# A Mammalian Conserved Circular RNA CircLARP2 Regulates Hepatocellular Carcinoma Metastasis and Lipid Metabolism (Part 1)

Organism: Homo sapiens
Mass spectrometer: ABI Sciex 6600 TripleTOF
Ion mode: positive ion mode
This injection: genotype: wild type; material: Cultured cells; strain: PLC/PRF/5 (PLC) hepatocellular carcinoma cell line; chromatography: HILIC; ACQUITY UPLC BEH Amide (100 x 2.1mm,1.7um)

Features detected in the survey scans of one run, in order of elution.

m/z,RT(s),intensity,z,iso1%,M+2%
256.2627,279,1.8e6,-,-,-
209.0802,281,9.9e6,1,13,-
279.1582,281,5.3e6,1,20,-
611.2094,281,2.2e6,1,41,-
478.3878,281,2.2e6,1,36,-
543.2226,282,5.4e6,1,34,-
464.3721,282,4.1e6,1,36,-
492.4034,282,3.3e6,-,-,-
516.2618,282,2.6e6,-,-,-
301.1400,282,2.3e6,-,-,-
865.5112,283,2.3e6,1,55,-
535.2926,283,1.8e6,1,39,-
456.4399,288,2.1e7,1,28,6
449.3517,292,3.7e6,1,32,5
494.3596,299,4.0e6,1,29,4
471.1044,321,1.1e7,1,23,60
473.3170,322,7.7e6,1,31,6
518.3749,322,3.4e6,1,40,9
417.2543,322,1.6e6,1,30,-
606.4480,357,3.1e6,1,38,8
660.4244,364,5.2e6,1,46,12
615.3665,365,4.8e6,1,45,10
688.4555,365,1.9e6,1,48,11
632.3930,365,1.7e6,1,45,-
312.3251,370,3.2e6,1,19,-
385.2725,371,4.2e6,-,-,-
552.2503,371,1.6e6,-,-,-
759.6263,372,6.3e6,1,59,-
463.3194,372,5.1e6,1,34,-
482.3505,372,2.9e6,1,22,-
490.2802,372,2.7e6,-,-,-
435.2866,372,2.3e6,-,-,-
355.3672,372,1.7e6,-,-,-
1096.9595,372,1.6e6,1,71,-
697.6560,373,7.7e6,1,41,10
422.2927,373,6.7e6,1,34,-
240.2314,373,2.1e6,-,-,-
889.4965,373,2.1e6,1,64,-
743.6489,373,1.6e6,-,-,-
303.3037,374,8.5e6,1,31,-
282.2783,374,5.1e6,1,20,-
254.2470,374,3.1e6,-,-,-
296.2939,374,2.7e6,-,-,-
647.5104,374,2.6e6,-,-,-
268.2626,374,2.6e6,1,27,-
226.2158,374,2.4e6,-,-,-
884.5410,374,2.0e6,1,67,-
212.2002,374,1.6e6,-,-,-
849.5037,375,3.8e6,1,65,-
867.5142,375,3.5e6,1,38,-
528.4973,375,3.4e6,1,34,-
722.5308,375,2.1e6,1,49,-
586.4669,386,4.0e6,1,46,13
513.5345,389,3.0e6,1,35,7
650.4741,389,1.6e6,1,36,12
673.5263,392,3.8e6,1,43,12
360.3227,392,2.0e6,1,25,-
451.3673,393,2.3e6,1,34,6
484.4713,395,2.7e7,1,34,6
955.5674,396,9.4e6,1,66,25
939.5934,396,8.2e6,1,59,19
934.6381,396,7.6e6,1,65,22
962.6693,397,9.9e6,1,71,25
676.4899,405,2.6e6,1,45,9
484.4716,407,1.1e7,1,33,6
566.4534,407,1.9e6,1,37,6
344.2942,410,3.8e6,1,26,-
660.4251,420,3.0e6,1,44,12
615.3667,421,3.9e6,-,-,-
661.5265,424,4.0e6,1,43,8
776.5781,428,1.3e7,1,46,13
798.5605,428,2.3e6,1,52,16
780.5376,432,1.9e6,1,48,9
719.5683,433,4.3e6,1,48,11
736.5252,434,3.1e6,1,44,11
752.5206,438,1.0e7,1,46,14
1372.7932,438,4.2e6,1,68,28
600.5550,438,1.6e6,1,40,-
687.5420,439,2.5e6,1,45,11
1394.7749,439,2.1e6,1,73,35
701.4770,439,2.0e6,1,28,7
616.3701,439,1.7e6,1,25,-
597.4864,440,3.3e6,1,43,-
691.5370,442,2.9e6,1,41,8
556.5287,447,8.3e6,1,39,7
780.5388,449,4.6e6,1,39,9
905.5128,449,2.9e6,1,53,20
512.4662,449,1.8e6,1,34,-
623.5018,450,7.0e6,1,46,11
662.5102,452,3.6e6,1,39,9
690.5050,453,3.2e6,1,42,11
717.5523,455,2.0e7,1,45,11
608.4633,455,1.1e7,1,37,6
634.4789,455,5.1e6,1,34,-
1373.8232,455,4.4e6,1,72,28
739.5341,455,3.9e6,1,34,12
996.6440,455,3.1e6,1,49,21
806.5536,455,2.4e6,-,-,-
697.8755,455,1.6e6,2,66,-
1378.7792,456,2.4e7,1,74,36
339.2886,456,8.5e6,1,22,-
1018.6259,456,4.7e6,1,56,20
1338.7867,456,4.3e6,1,81,28
712.5253,456,4.2e6,1,38,11
1401.8555,456,3.9e6,1,76,36
1394.7481,456,2.9e6,1,87,40
838.5571,456,2.3e6,1,47,-
726.5047,456,1.8e6,1,44,-
1400.7606,458,3.1e6,1,78,34
843.5126,458,4.3e6,1,57,17
750.5619,459,4.8e6,1,43,13
866.5883,459,2.3e6,1,56,22
878.5673,460,6.7e6,1,56,15
385.2726,460,3.9e6,1,29,-
865.4944,460,2.1e6,1,57,-
702.5020,462,7.4e6,-,-,-
611.5016,462,2.0e6,1,47,10
1197.6816,464,2.3e6,1,55,-
429.3716,464,1.6e6,1,37,-
1153.7180,465,1.1e7,1,62,23
1175.6996,465,9.3e6,1,63,24
520.5078,465,4.9e6,1,35,9
682.5597,465,2.9e6,1,48,9
1135.7076,465,2.7e6,1,53,21
264.2679,465,2.7e6,1,22,-
785.5098,465,2.1e6,1,61,14
1191.6701,465,1.6e6,1,57,34
803.5201,466,4.0e6,1,31,-
703.5082,466,3.2e6,-,-,-
821.5306,466,2.8e6,1,59,-
694.5151,467,2.2e6,-,-,-
713.4973,468,8.5e6,1,55,17
1044.6411,468,5.2e6,1,53,20
638.4502,468,4.9e6,1,46,-
765.5106,468,4.8e6,1,42,-
759.4940,468,3.8e6,1,53,-
556.5286,469,2.3e7,1,38,10
1022.6598,469,4.0e6,1,69,-
1372.0585,469,3.8e6,1,98,33
736.4892,469,3.0e6,1,58,-
1350.0758,469,2.4e6,1,80,-
827.4799,469,2.2e6,1,49,-
340.3566,470,8.8e6,1,24,-
366.3721,470,8.4e6,1,28,-
722.5328,470,4.0e6,-,-,-
688.5253,470,2.8e6,1,32,-
657.5310,470,2.6e6,-,-,-
800.5178,472,1.5e7,1,51,15
729.5242,472,7.4e6,-,-,-
776.5764,472,5.9e6,1,41,-
573.4860,472,2.5e6,-,-,-
750.5024,472,2.4e6,1,47,-
905.5127,472,2.2e6,1,73,-
900.5569,472,2.0e6,1,45,-
311.2570,472,1.9e6,-,-,-
816.4920,472,1.7e6,1,66,-
623.5017,473,9.8e6,1,47,-
883.5301,473,1.7e6,-,-,-
856.5736,474,5.6e6,1,42,-
492.4763,474,2.1e6,1,34,-
775.5944,474,1.6e6,-,-,-
834.5917,475,3.5e6,-,-,-
541.5655,475,2.5e6,1,41,-
614.4980,475,2.3e6,1,49,-
830.4439,475,2.1e6,1,46,-
816.5810,475,2.1e6,1,47,-
768.4740,476,8.8e6,1,35,-
716.4607,476,8.5e6,1,39,19
690.5043,476,3.8e6,1,43,-
1377.9848,476,3.4e6,1,79,-
1356.0035,476,3.2e6,1,109,-
641.4131,476,2.5e6,1,45,-
750.5392,476,2.7e6,1,57,-
762.4568,476,2.6e6,1,49,-
649.5174,478,1.2e7,-,-,-
766.5358,478,9.3e6,1,49,-
1401.0389,478,6.1e6,1,57,-
750.5622,478,5.5e6,1,44,-
824.5775,478,3.7e6,1,34,-
842.5072,478,3.3e6,-,-,-
828.5417,478,2.8e6,-,-,-
909.5458,478,2.2e6,-,-,-
931.5276,478,2.1e6,1,77,-
926.5720,478,2.1e6,-,-,-
844.6122,478,2.1e6,-,-,-
927.5752,478,2.1e6,-,-,-
894.5209,478,1.8e6,-,-,-
1379.0587,479,3.9e6,1,72,38
1482.0466,479,1.9e6,1,78,-
1527.0850,480,3.0e6,1,97,-
826.5338,481,1.4e7,1,56,-
739.5128,481,1.4e7,1,37,14
854.5669,481,1.1e7,1,55,-
1424.0900,481,1.1e7,1,98,39
748.5466,481,8.0e6,1,45,-
664.4663,481,7.5e6,1,33,-
650.5156,481,6.9e6,1,38,-
1402.1164,481,6.1e6,1,99,40
791.5260,481,5.2e6,1,43,-
683.5465,481,4.4e6,-,-,-
785.5094,481,3.8e6,1,55,-
1506.1084,481,3.1e6,-,-,-
1073.8135,481,2.0e6,-,-,-
768.5430,481,1.7e6,-,-,-
808.5107,482,1.0e7,1,58,13
1358.8130,482,3.3e6,1,54,-
720.5303,482,2.3e6,2,74,-
1532.0532,482,1.8e6,-,-,-
853.4964,482,1.8e6,-,-,-
1427.0503,483,8.0e6,1,84,41
1405.0724,483,7.6e6,1,84,42
830.4913,483,2.0e6,-,-,-
722.5123,484,1.8e6,-,-,-
831.4962,484,1.7e6,-,-,-
518.4918,485,2.4e6,-,-,-
856.4610,485,1.7e6,-,-,-
1408.0335,486,1.8e7,1,84,42
742.4764,486,1.1e7,1,50,21
1430.0151,486,9.3e6,1,87,48
794.4893,486,7.4e6,1,38,-
860.6062,486,3.4e6,1,61,-
788.4722,486,3.2e6,1,52,-
1509.0705,486,2.6e6,-,-,-
727.0053,486,2.0e6,-,-,-
842.5965,486,1.7e6,-,-,-
1216.0158,487,2.4e6,-,-,-
256.2626,487,2.4e6,-,-,-
283.2623,487,2.1e6,-,-,-
660.4955,487,1.7e6,-,-,-
880.5848,489,6.4e6,1,56,62
719.5686,489,3.3e6,-,-,-
667.4285,489,2.4e6,-,-,-
834.5260,489,1.1e7,-,-,-
860.5347,489,8.8e6,1,32,-
857.5121,489,5.0e6,-,-,-
836.5318,489,3.9e6,1,40,-
1585.0235,489,2.9e6,1,107,-
856.5080,489,2.5e6,-,-,-
794.5555,489,2.4e6,-,-,-
876.5573,490,1.9e7,1,48,15
736.4893,490,4.1e6,1,40,-
809.5720,490,1.9e6,-,-,-
881.5126,491,1.5e7,1,63,19
904.5847,491,1.1e7,1,50,18
776.5185,491,6.3e6,1,46,-
903.4950,491,3.4e6,1,54,-
897.4803,491,2.8e6,1,68,-
1563.0433,491,1.7e6,-,-,-
859.5310,492,1.7e7,-,-,-
835.5297,492,9.0e6,-,-,-
762.5394,492,7.0e6,-,-,-
852.5558,492,4.9e6,1,51,-
858.5144,492,3.1e6,-,-,-
676.5231,493,1.0e7,1,42,-
313.2727,493,3.9e6,-,-,-
696.5383,493,3.0e6,-,-,-
714.5428,493,2.3e6,-,-,-
1459.0522,493,2.0e6,-,-,-
686.5088,493,1.8e6,-,-,-
337.2727,493,1.6e6,-,-,-
738.5632,494,9.6e6,1,50,-
1485.0670,494,2.8e6,-,-,-
734.5692,495,8.8e6,1,49,-
909.5341,495,3.7e6,-,-,-
1460.0657,496,2.4e7,1,91,50
1434.0490,496,1.5e7,1,71,49
549.4865,496,1.3e7,-,-,-
734.4947,496,1.3e7,1,54,-
726.5409,496,4.3e6,1,46,-
1770.0860,496,3.7e6,-,-,-
929.5091,496,3.3e6,1,66,-
924.4988,496,2.1e6,-,-,-
1589.0581,496,1.9e6,1,96,-
339.2885,497,9.9e6,1,22,-
1615.0766,497,5.1e6,1,77,54
834.5821,497,4.4e6,1,31,-
1278.8857,497,4.4e6,1,91,-
752.5785,497,3.8e6,-,-,-
1010.6606,497,3.1e6,1,53,-
490.4607,497,2.7e6,-,-,-
1458.0495,497,2.4e6,-,-,-
217.9710,497,2.3e6,-,-,-
1647.0430,497,2.0e6,-,-,-
814.4878,497,1.9e6,-,-,-
907.5285,498,2.3e7,1,56,-
930.6037,498,2.1e7,1,55,18
538.5181,498,9.0e6,1,34,-
1484.0638,498,3.2e6,-,-,-
1637.0561,498,2.7e6,1,101,-
594.4840,498,2.5e6,-,-,-
1032.6425,498,2.1e6,-,-,-
749.5523,498,1.7e6,-,-,-
774.5640,499,3.5e6,-,-,-
923.4958,499,3.5e6,-,-,-
708.5523,499,3.3e6,-,-,-
812.5211,499,2.4e6,-,-,-
734.5453,499,2.3e6,-,-,-
1138.7511,499,2.2e6,-,-,-
756.4774,499,2.1e6,-,-,-
786.5971,499,2.0e6,-,-,-
716.5200,501,1.0e7,1,39,-
762.5415,501,9.4e6,1,62,-
654.5283,501,9.2e6,1,42,-
621.4861,501,7.6e6,1,52,17
492.4763,501,5.4e6,1,25,-
764.5551,501,5.2e6,1,70,-
672.5389,501,5.1e6,1,43,-
550.4894,501,4.9e6,-,-,-
1510.0796,501,4.8e6,1,83,46
1265.7300,501,2.2e6,1,80,-
784.5140,501,3.8e6,-,-,-
699.5393,501,2.8e6,-,-,-
652.5360,501,2.4e6,-,-,-
1243.7470,503,1.9e6,-,-,-
768.4921,504,7.6e6,-,-,-
1483.0511,504,2.4e6,-,-,-
785.5161,504,2.0e6,-,-,-
693.4451,504,1.7e6,1,63,-
882.4743,504,1.7e6,-,-,-
820.5047,506,5.2e6,1,53,-
394.4033,506,1.8e6,-,-,-
786.4767,507,5.1e6,1,57,33
662.4743,507,4.6e6,1,33,-
769.4952,507,4.0e6,1,43,-
878.5721,507,3.9e6,-,-,-
814.5034,507,3.4e6,1,54,41
521.4552,507,2.6e6,1,38,-
1482.0474,507,2.4e6,-,-,-
810.5263,508,5.6e6,1,54,-
587.5021,508,4.6e6,1,47,-
769.4504,508,2.5e6,1,50,-
1366.7894,508,2.3e6,-,-,-
1366.1209,508,2.3e6,1,86,-
637.5172,508,1.7e6,1,61,-
1419.0872,509,5.8e6,1,85,50
773.5089,509,2.5e6,-,-,-
742.5358,510,9.8e6,1,42,-
1400.0907,510,5.5e6,1,73,-
652.4663,510,5.1e6,1,36,-
1378.1079,510,4.8e6,1,104,40
1441.0689,510,4.8e6,1,70,45
814.5368,510,4.3e6,1,49,-
671.5467,510,4.1e6,1,38,-
907.6034,510,3.0e6,1,31,-
1366.4545,510,2.6e6,-,-,-
712.4888,510,2.6e6,1,44,-
750.5407,510,2.6e6,1,59,-
737.5866,510,2.1e6,-,-,-
736.5462,510,1.7e6,1,66,-
662.5098,512,1.2e7,1,40,-
760.5110,512,8.0e6,1,48,-
1445.1036,512,3.8e6,1,79,-
1467.0837,512,2.8e6,1,92,61
858.5182,512,1.7e6,-,-,-
834.5835,513,9.9e6,1,38,17
788.5571,513,8.1e6,1,60,-
721.5832,513,6.9e6,1,53,-
680.5437,513,5.7e6,1,47,-
836.5407,513,4.8e6,1,58,-
721.5413,513,3.4e6,-,-,-
1486.0799,513,3.2e6,1,107,-
698.5548,513,2.9e6,1,41,-
518.4920,513,2.8e6,-,-,-
880.5832,513,2.4e6,-,-,-
782.4920,513,2.2e6,-,-,-
856.5832,513,9.5e6,1,53,-
794.5092,513,4.1e6,1,43,25
1512.0916,513,3.3e6,1,75,-
848.6069,513,2.9e6,-,-,-
1103.6798,513,2.6e6,1,61,-
1448.0642,513,2.5e6,-,-,-
1081.6971,513,1.7e6,-,-,-
870.5882,515,3.1e6,1,49,-
1472.0642,515,2.9e6,1,93,-
1227.7545,516,2.5e7,1,75,30
714.5028,516,1.7e7,1,41,-
788.5199,516,1.4e7,1,55,20
764.5562,516,1.1e7,1,51,-
613.5173,516,8.7e6,1,52,-
1265.7102,516,3.4e6,1,64,-
1536.0977,516,3.2e6,1,90,45
1006.6655,516,2.9e6,1,57,-
1209.7428,516,2.9e6,1,68,52
930.6045,516,2.6e6,1,63,-
506.4920,516,2.1e6,-,-,-
688.4895,517,2.5e7,1,36,14
547.4706,517,1.2e7,1,34,-
520.5078,517,4.3e6,1,27,-
1024.6744,517,4.0e6,1,50,-
710.4715,517,3.4e6,-,-,-
647.5020,517,3.2e6,1,52,-
886.5497,517,2.9e6,-,-,-
784.5664,517,2.7e6,-,-,-
269.2103,517,2.1e6,-,-,-
871.5260,517,1.7e6,-,-,-
394.4032,517,1.6e6,-,-,-
907.5278,518,4.4e6,-,-,-
1560.0966,518,3.7e6,1,97,71
840.5492,518,3.6e6,1,67,-
1230.7632,518,2.2e6,-,-,-
